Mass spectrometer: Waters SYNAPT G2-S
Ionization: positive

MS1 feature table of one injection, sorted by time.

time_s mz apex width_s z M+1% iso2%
750 250.175 2.6e2 8 - - -
751 371.187 3.9e2 6 - - -
751 427.397 3.8e2 2 - - -
751 357.235 3.6e2 5 - - -
751 421.320 3.5e2 4 - - -
751 203.101 2.9e2 2 - - -
751 457.279 2.8e2 5 - - -
751 393.301 2.6e2 16 - - -
751 356.301 2.4e2 8 - - -
751 338.342 5.3e2 25 - - -
751 173.126 5.1e2 7 - - -
751 243.881 4.1e2 15 - - -
751 841.322 3.6e2 4 - - -
751 311.220 2.9e2 2 - - -
751 313.273 2.9e2 16 - - -
751 219.170 2.8e2 11 - - -
751 701.432 2.7e2 7 - - -
751 161.090 2.6e2 11 - - -
751 324.325 5.7e2 2 - - -
751 351.104 5.4e2 7 - - -
751 591.445 5.2e2 6 - - -
751 639.417 3.9e2 3 - - -
751 284.237 3.5e2 4 - - -
751 542.439 3.0e2 6 - - -
751 113.052 2.8e2 19 - - -
751 182.955 2.7e2 5 - - -
751 355.228 2.6e2 6 - - -
752 595.392 5.1e2 5 2 55 -
752 269.245 4.2e2 9 - - -
754 551.645 5.0e2 7 - - -
754 206.134 3.5e2 10 - - -
754 195.118 3.4e2 7 - - -
754 181.138 2.9e2 9 - - -
754 137.980 2.6e2 8 - - -
754 453.795 2.6e2 8 - - -
754 105.062 2.4e2 11 - - -
755 523.316 4.6e2 8 - - -
755 507.339 3.9e2 10 - - -
755 573.372 3.8e2 8 2 69 -
755 115.047 2.4e2 5 - - -
756 485.357 5.2e2 7 - - -
756 463.313 5.1e2 6 - - -
756 271.152 4.8e2 9 - - -
756 567.343 4.8e2 5 - - -
756 551.357 4.5e2 5 2 65 -
756 349.298 4.4e2 5 - - -
756 592.150 4.3e2 4 - - -
756 329.211 3.5e2 4 - - -
756 354.287 3.4e2 13 - - -
756 247.202 2.7e2 6 - - -
757 247.239 3.6e2 11 - - -
757 529.343 3.5e2 5 - - -
757 121.058 3.2e2 8 - - -
757 241.881 2.6e2 11 - - -
757 179.086 2.4e2 9 - - -
758 576.123 5.4e2 10 - - -
758 397.299 4.4e2 6 - - -
758 396.214 3.8e2 32 - - -
758 218.151 3.6e2 17 - - -
758 162.096 2.6e2 13 - - -
758 430.394 2.4e2 7 - - -
758 435.257 6.1e2 6 - - -
758 161.075 4.6e2 7 - - -
758 189.107 3.1e2 9 - - -
759 329.189 5.8e2 10 - - -
759 227.123 4.6e2 5 - - -
759 273.165 4.0e2 4 - - -
759 347.200 3.8e2 5 - - -
759 336.130 3.5e2 10 - - -
759 319.230 2.7e2 4 - - -
759 402.362 2.5e2 3 - - -
759 312.326 2.5e2 12 - - -
759 442.331 2.4e2 6 - - -
759 953.625 3.8e2 3 - - -
759 702.530 3.0e2 4 - - -
759 665.538 2.4e2 4 - - -
760 996.650 4.4e2 3 - - -
760 332.228 3.9e2 5 - - -
760 281.247 3.3e2 5 - - -
760 109.094 2.7e2 11 - - -
760 284.235 5.1e2 5 - - -
760 236.164 3.9e2 4 - - -
760 823.337 3.9e2 3 - - -
760 134.064 3.8e2 9 - - -
760 209.184 3.4e2 10 - - -
760 397.273 2.7e2 21 - - -
760 437.215 2.4e2 12 - - -
760 550.452 4.5e2 5 - - -
760 513.399 4.0e2 5 2 55 -
760 293.210 3.6e2 9 - - -
760 350.270 3.0e2 2 - - -
760 133.079 2.7e2 13 - - -
760 149.126 2.5e2 3 - - -
760 322.182 2.5e2 12 - - -
760 952.621 6.3e2 4 - - -
760 283.261 6.1e2 14 - - -
760 282.277 6.0e2 4 - - -
760 229.138 4.8e2 9 - - -
760 593.148 3.1e2 4 - - -
760 427.310 2.9e2 8 - - -
760 314.218 2.7e2 14 - - -
760 194.113 2.4e2 6 - - -
760 177.120 2.3e2 4 - - -
761 199.143 3.0e2 4 - - -
761 295.201 4.0e2 12 - - -
761 111.071 4.0e2 2 - - -
761 206.099 3.9e2 3 - - -
761 173.075 3.6e2 14 - - -
761 228.199 3.0e2 14 - - -
761 459.360 2.4e2 6 - - -
762 527.413 5.1e2 4 - - -
762 97.069 4.2e2 4 - - -
762 902.736 3.7e2 18 - - -
762 774.555 3.6e2 4 - - -
762 99.505 3.5e2 12 - - -
762 747.584 3.4e2 4 - - -
762 685.458 3.0e2 4 - - -
762 483.376 2.6e2 13 - - -
762 250.177 2.5e2 10 - - -
762 105.062 3.3e2 7 - - -
762 729.517 3.0e2 12 - - -
762 164.087 2.9e2 11 - - -
762 678.506 2.7e2 10 - - -
762 379.227 2.6e2 8 - - -
762 182.184 6.3e2 7 - - -
762 263.234 2.9e2 4 - - -
762 467.234 2.5e2 4 - - -
763 864.561 5.9e2 5 1 69 -
763 491.381 4.0e2 3 - - -
763 123.084 3.1e2 11 - - -
763 308.208 3.1e2 3 - - -
763 561.244 3.0e2 20 - - -
763 203.101 2.6e2 7 - - -
763 399.249 2.5e2 3 - - -
763 430.396 2.4e2 2 - - -
763 283.079 4.0e2 13 - - -
763 705.532 3.8e2 7 - - -
763 435.206 3.5e2 32 - - -
763 746.570 3.4e2 3 - - -
763 397.299 2.9e2 7 - - -
763 678.493 2.4e2 2 - - -
763 414.435 5.9e2 3 - - -
763 730.521 5.2e2 3 - - -
763 111.068 3.6e2 7 - - -
763 363.255 3.6e2 9 - - -
763 152.096 3.4e2 6 - - -
763 864.723 3.1e2 3 - - -
763 195.118 2.9e2 4 - - -
763 948.772 2.6e2 9 - - -
763 527.919 2.5e2 2 - - -
764 776.505 4.5e2 7 - - -
764 457.300 4.5e2 15 - - -
764 165.985 4.5e2 17 - - -
764 521.338 2.8e2 6 - - -
764 691.509 2.8e2 10 - - -
764 463.313 2.7e2 4 - - -
764 733.476 3.6e2 7 - - -
764 421.240 3.5e2 15 - - -
764 183.108 2.5e2 14 - - -
765 777.503 5.3e2 5 - - -
765 399.330 4.3e2 9 - - -
765 482.868 2.9e2 3 - - -
765 551.446 2.4e2 6 - - -
765 171.132 3.0e2 7 - - -
767 732.472 5.4e2 7 - - -
767 325.177 4.3e2 6 - - -
767 123.059 4.3e2 7 - - -
767 152.076 4.2e2 6 - - -
767 453.792 4.1e2 5 - - -
767 929.740 3.9e2 8 - - -
767 169.139 3.8e2 10 - - -
767 747.581 3.5e2 10 - - -
767 137.101 3.4e2 12 - - -
767 128.112 3.1e2 22 - - -
767 686.491 2.4e2 7 - - -
768 707.425 3.5e2 4 - - -
768 273.167 3.4e2 10 - - -
768 804.641 3.1e2 7 - - -
768 143.953 2.6e2 6 - - -
769 645.417 3.9e2 4 - - -
769 659.501 3.5e2 9 - - -
769 825.458 2.9e2 3 - - -
769 121.057 2.8e2 13 - - -
769 187.092 2.3e2 11 - - -
769 723.397 4.7e2 4 - - -
769 354.289 3.9e2 9 - - -
769 760.606 3.7e2 18 - - -
769 733.570 3.1e2 10 - - -
769 321.241 3.0e2 6 - - -
769 691.517 2.9e2 2 - - -
769 195.118 2.9e2 4 - - -
769 176.099 2.8e2 6 - - -
769 219.131 2.6e2 9 - - -
769 126.059 2.6e2 25 - - -
770 164.113 4.5e2 8 - - -
770 277.263 4.2e2 10 - - -
770 479.288 2.9e2 11 - - -
770 932.798 2.7e2 17 - - -
770 460.856 2.4e2 5 - - -
770 600.385 5.9e2 4 - - -
770 297.216 5.2e2 7 - - -
770 322.181 3.1e2 5 - - -
770 399.251 3.1e2 3 - - -
770 283.077 3.0e2 6 - - -
770 919.738 2.7e2 7 - - -
770 610.200 2.5e2 12 - - -
770 719.548 5.3e2 11 - - -
770 675.540 2.9e2 10 - - -
770 159.061 2.8e2 19 - - -
770 367.265 2.8e2 3 - - -
770 205.117 2.6e2 5 - - -
770 469.367 2.5e2 4 - - -
770 762.603 2.4e2 4 - - -
771 218.135 4.0e2 14 - - -
771 143.974 2.6e2 8 - - -
771 205.103 2.6e2 4 - - -
771 413.296 2.6e2 4 - - -
771 154.111 2.5e2 7 - - -
772 565.371 3.9e2 8 - - -
772 760.595 3.5e2 5 - - -
772 312.327 2.5e2 3 - - -
772 761.605 4.8e2 4 - - -
772 275.235 4.0e2 7 - - -
772 885.757 2.8e2 4 - - -
772 99.962 2.6e2 11 - - -
773 243.134 4.9e2 3 - - -
773 848.447 4.1e2 5 - - -
773 236.164 3.9e2 16 - - -
773 551.514 3.5e2 5 - - -
773 250.173 3.4e2 3 - - -
773 409.277 2.4e2 4 - - -
773 126.953 5.6e2 22 - - -
773 217.101 5.3e2 23 - - -
773 776.604 4.0e2 4 - - -
773 231.133 3.6e2 17 - - -
773 285.240 3.3e2 16 - - -
773 527.413 3.1e2 8 - - -
773 179.104 3.0e2 6 - - -
773 577.220 2.7e2 6 - - -
773 160.081 2.6e2 9 - - -
773 265.251 2.5e2 4 - - -
773 117.952 2.4e2 5 - - -
774 413.271 5.3e2 11 - - -
774 175.126 5.3e2 3 - - -
774 350.255 4.9e2 5 - - -
774 592.146 4.5e2 17 - - -
774 281.098 3.9e2 5 - - -
774 245.223 3.8e2 13 - - -
774 706.500 3.1e2 6 - - -
774 285.096 3.1e2 4 - - -
774 141.952 3.0e2 13 - - -
774 247.129 2.6e2 3 - - -
775 554.404 4.4e2 5 - - -
775 193.139 3.0e2 13 - - -
775 678.498 2.9e2 10 - - -
775 338.344 5.1e2 14 - - -
775 706.534 2.9e2 2 - - -
775 460.203 2.6e2 14 - - -
775 598.102 2.5e2 4 - - -
775 467.237 2.4e2 3 - - -
776 733.562 4.4e2 5 - - -
776 521.335 4.1e2 15 - - -
776 561.244 3.2e2 3 - - -
776 701.445 3.0e2 6 - - -
776 677.489 2.9e2 3 - - -
776 716.572 4.7e2 10 - - -
776 483.381 4.2e2 5 - - -
776 696.674 4.1e2 13 - - -
776 283.077 3.4e2 14 - - -
776 822.681 3.3e2 7 - - -
776 717.586 3.2e2 15 - - -
776 327.201 3.2e2 3 - - -
776 337.108 2.4e2 6 - - -
777 305.247 4.7e2 7 - - -
777 662.470 3.4e2 4 - - -
777 166.091 2.9e2 30 - - -
777 245.113 2.9e2 15 - - -
777 665.330 2.7e2 3 - - -
777 99.505 2.5e2 8 - - -
777 314.220 2.4e2 7 - - -
777 355.285 6.2e2 18 - - -
777 691.513 5.3e2 8 - - -
777 219.133 4.9e2 8 - - -
777 689.549 4.8e2 8 - - -
777 102.947 4.4e2 27 - - -
777 615.473 4.4e2 6 - - -
777 399.254 4.2e2 13 - - -
777 189.107 4.1e2 7 - - -
777 665.535 4.0e2 12 - - -
777 70.058 3.8e2 23 - - -
777 659.328 3.7e2 3 - - -
777 146.974 3.4e2 39 - - -
777 649.354 3.3e2 5 - - -
777 280.261 3.0e2 8 - - -
777 902.725 3.0e2 9 - - -
777 196.151 2.8e2 19 - - -
777 675.301 2.4e2 3 - - -
777 213.110 2.4e2 5 - - -
778 385.156 4.3e2 8 - - -
778 183.107 3.7e2 6 - - -
778 327.233 3.2e2 11 - - -
778 161.089 2.9e2 10 - - -
778 114.083 2.7e2 6 - - -
780 96.954 5.5e2 11 - - -
780 419.285 5.0e2 8 - - -
780 115.957 4.8e2 22 - - -
780 182.956 4.8e2 9 - - -
780 230.135 4.4e2 11 - - -
780 154.129 3.7e2 6 - - -
780 245.147 3.6e2 11 - - -
780 135.073 3.3e2 27 - - -
780 719.564 3.2e2 8 - - -
780 110.076 2.6e2 10 - - -
780 628.523 2.5e2 8 - - -
780 192.083 2.5e2 8 - - -
781 105.946 4.9e2 62 - - -
781 600.480 4.1e2 8 - - -
781 747.578 3.3e2 20 - - -
781 692.519 2.6e2 24 - - -
782 365.138 4.6e2 12 - - -
782 250.176 3.1e2 13 - - -
782 242.247 2.5e2 8 - - -
783 519.417 3.8e2 9 - - -
783 220.152 3.6e2 12 - - -
783 413.296 3.5e2 10 - - -
783 483.375 2.9e2 7 - - -
783 425.332 2.4e2 9 - - -
783 99.961 5.0e2 13 - - -
783 214.249 4.1e2 13 - - -
783 482.414 3.6e2 8 - - -
783 83.052 3.5e2 29 - - -
783 761.591 3.1e2 7 - - -
783 789.642 3.0e2 7 - - -
783 263.234 3.0e2 8 - - -
783 703.524 2.7e2 16 - - -
784 111.068 4.8e2 7 - - -
784 530.382 3.6e2 8 - - -
784 533.358 3.6e2 4 - - -
784 489.326 3.5e2 7 - - -
784 665.478 3.4e2 8 - - -
784 510.902 3.2e2 10 - - -
784 495.399 2.8e2 6 - - -
784 709.594 2.5e2 14 - - -
784 649.472 2.5e2 8 - - -
784 228.199 2.5e2 6 - - -
784 527.413 2.4e2 6 - - -
784 473.353 5.8e2 4 - - -
784 81.037 4.0e2 17 - - -
784 98.064 3.9e2 25 - - -
784 818.390 3.6e2 48 - - -
784 293.108 2.4e2 9 - - -
784 168.107 2.4e2 11 - - -
785 281.099 5.1e2 4 - - -
785 326.217 4.8e2 24 - - -
785 295.200 4.1e2 7 - - -
785 606.494 3.6e2 10 - - -
785 788.641 3.5e2 6 - - -
785 271.148 2.4e2 4 - - -
786 338.343 5.7e2 30 - - -
786 164.076 4.4e2 10 - - -
786 193.103 3.8e2 45 - - -
786 413.276 3.6e2 9 - - -
786 169.137 3.6e2 6 - - -
786 125.064 3.1e2 37 - - -
786 865.732 2.6e2 13 - - -
786 154.092 2.5e2 7 - - -
786 312.325 2.5e2 15 - - -
787 89.052 5.6e2 4 - - -
787 133.078 5.2e2 6 - - -
787 350.256 2.7e2 6 - - -
787 68.041 2.6e2 28 - - -
787 249.180 2.5e2 11 - - -
788 200.140 5.2e2 18 - - -
788 359.242 4.7e2 5 - - -
788 705.523 3.9e2 10 - - -
788 744.611 3.2e2 7 - - -
788 227.101 3.2e2 19 - - -
788 396.213 3.0e2 12 - - -
789 479.281 4.1e2 15 - - -
789 1020.830 3.0e2 13 - - -
789 745.619 2.9e2 13 - - -
789 901.717 5.3e2 9 - - -
789 355.072 5.0e2 27 - - -
789 205.117 4.8e2 19 - - -
789 108.048 4.7e2 22 - - -
789 719.551 4.2e2 13 - - -
789 332.332 4.1e2 14 - - -
789 117.064 3.3e2 10 - - -
789 114.085 3.3e2 5 - - -
789 537.500 3.3e2 9 - - -
789 774.622 3.1e2 5 - - -
789 137.088 3.0e2 10 - - -
789 691.534 2.8e2 15 - - -
792 140.075 6.4e2 19 - - -
792 121.069 6.4e2 22 - - -
792 606.485 6.2e2 13 2 72 -
792 181.139 5.9e2 6 - - -
792 138.060 5.5e2 7 - - -
792 243.132 5.4e2 8 - - -
792 700.583 5.4e2 8 - - -
